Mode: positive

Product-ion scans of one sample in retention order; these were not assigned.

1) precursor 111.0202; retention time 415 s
m/z 56.965: 9, 60.045: 2, 72.937: 5, 77.013: 5, 77.999: 4, 79.018: 8, 86.018: 4, 87.004: 100, 88.004: 62, 88.023: 9, 89.002: 8, 96.009: 15, 97.010: 52, 98.007: 10, 106.015: 2.

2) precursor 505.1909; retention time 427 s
m/z 437.204: 100, 438.208: 16.

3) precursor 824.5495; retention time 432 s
m/z 70.903: 2, 71.073: 2, 86.096: 48, 95.086: 2, 125.000: 6, 146.982: 16, 162.956: 36, 184.074: 100, 185.077: 10, 493.020: 3, 499.947: 3, 549.447: 3.

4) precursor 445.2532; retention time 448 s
m/z 67.055: 6, 79.055: 3, 81.070: 4, 86.097: 2, 90.977: 26, 91.055: 3, 93.070: 3, 377.267: 100, 378.272: 13.

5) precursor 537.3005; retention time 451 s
m/z 90.977: 11, 104.992: 100, 116.992: 9, 135.003: 11, 159.003: 4, 165.013: 5, 189.013: 3, 207.025: 6, 329.242: 30, 343.258: 16, 371.254: 25, 469.314: 15.

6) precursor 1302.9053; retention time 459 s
m/z 57.070: 3, 67.055: 5, 71.086: 4, 79.883: 3, 85.101: 3, 86.097: 78, 93.070: 5, 113.019: 4, 146.982: 100, 326.140: 3, 338.138: 3, 587.919: 3, 673.515: 19, 701.488: 3, 757.373: 4, 856.590: 5, 888.087: 4.

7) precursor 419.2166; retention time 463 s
m/z 116.992: 3, 347.196: 100, 348.199: 12, 419.217: 85.

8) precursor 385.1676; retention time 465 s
m/z 123.047: 7, 131.000: 16, 140.985: 40, 143.001: 25, 152.984: 6, 153.993: 7, 155.001: 26, 157.016: 22, 167.000: 29, 169.016: 34, 170.995: 17, 174.990: 51, 177.021: 23, 181.016: 17, 183.032: 16, 185.011: 7, 186.990: 20, 189.006: 100, 191.001: 19, 191.037: 14, 193.016: 13, 195.032: 7, 197.011: 11, 201.006: 11, 203.022: 12, 205.016: 20, 207.032: 13, 209.011: 14, 211.027: 29, 213.006: 7, 215.022: 20, 217.017: 14, 219.032: 12, 223.026: 14, 237.043: 16, 249.042: 7.

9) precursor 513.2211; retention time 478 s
m/z 373.212: 80, 374.215: 10, 445.233: 100, 446.237: 14.

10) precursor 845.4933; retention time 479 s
m/z 86.097: 21, 104.107: 2, 125.000: 3, 146.982: 16, 184.073: 100, 217.273: 3, 220.990: 2, 373.211: 33, 445.232: 51, 446.235: 4, 517.922: 2, 654.664: 3, 692.792: 2.

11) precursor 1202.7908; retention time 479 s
m/z 57.070: 3, 67.055: 4, 69.070: 2, 71.086: 3, 81.070: 4, 83.086: 2, 86.097: 53, 95.086: 5, 109.101: 4, 146.982: 100, 184.074: 41, 185.077: 4, 276.908: 2, 344.694: 3, 597.485: 12, 721.473: 4, 780.553: 3.

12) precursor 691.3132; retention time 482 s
m/z 86.096: 6, 181.026: 6, 184.074: 100, 185.077: 15, 352.260: 4, 647.023: 4, 691.315: 92.

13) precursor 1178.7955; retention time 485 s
m/z 86.097: 15, 125.000: 3, 146.982: 18, 184.073: 100, 185.076: 3, 597.482: 3.

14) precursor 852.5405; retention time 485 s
m/z 86.097: 20, 125.000: 4, 146.982: 15, 184.073: 100, 669.484: 3.

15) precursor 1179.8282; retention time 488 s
m/z 86.097: 15, 146.982: 11, 184.074: 100, 185.076: 7.

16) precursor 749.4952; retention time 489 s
m/z 86.097: 3, 146.982: 2, 184.073: 36, 185.077: 6, 186.079: 2, 325.212: 35, 397.233: 100, 398.238: 12.

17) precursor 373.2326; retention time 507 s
m/z 116.992: 2, 301.211: 60, 302.214: 7, 313.300: 2, 314.303: 1, 373.233: 100.

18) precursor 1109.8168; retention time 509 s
m/z 86.097: 51, 95.086: 4, 109.881: 4, 146.982: 100, 184.073: 22, 203.876: 6, 205.100: 5, 721.473: 8, 780.526: 6.

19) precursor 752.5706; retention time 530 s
m/z 55.055: 2, 57.071: 4, 71.073: 3, 71.086: 3, 81.071: 3, 83.086: 3, 85.102: 3, 86.096: 32, 88.916: 2, 93.070: 3, 95.086: 3, 109.102: 4, 121.101: 3, 131.086: 3, 146.982: 28, 184.073: 100, 245.292: 3, 361.275: 5, 430.007: 2, 568.506: 4, 570.522: 5.

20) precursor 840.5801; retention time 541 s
m/z 57.070: 3, 67.054: 2, 83.086: 2, 86.097: 28, 97.101: 3, 104.107: 2, 145.976: 3, 146.982: 19, 184.074: 100, 287.888: 3, 461.485: 3, 527.729: 3, 557.071: 4, 657.516: 4.
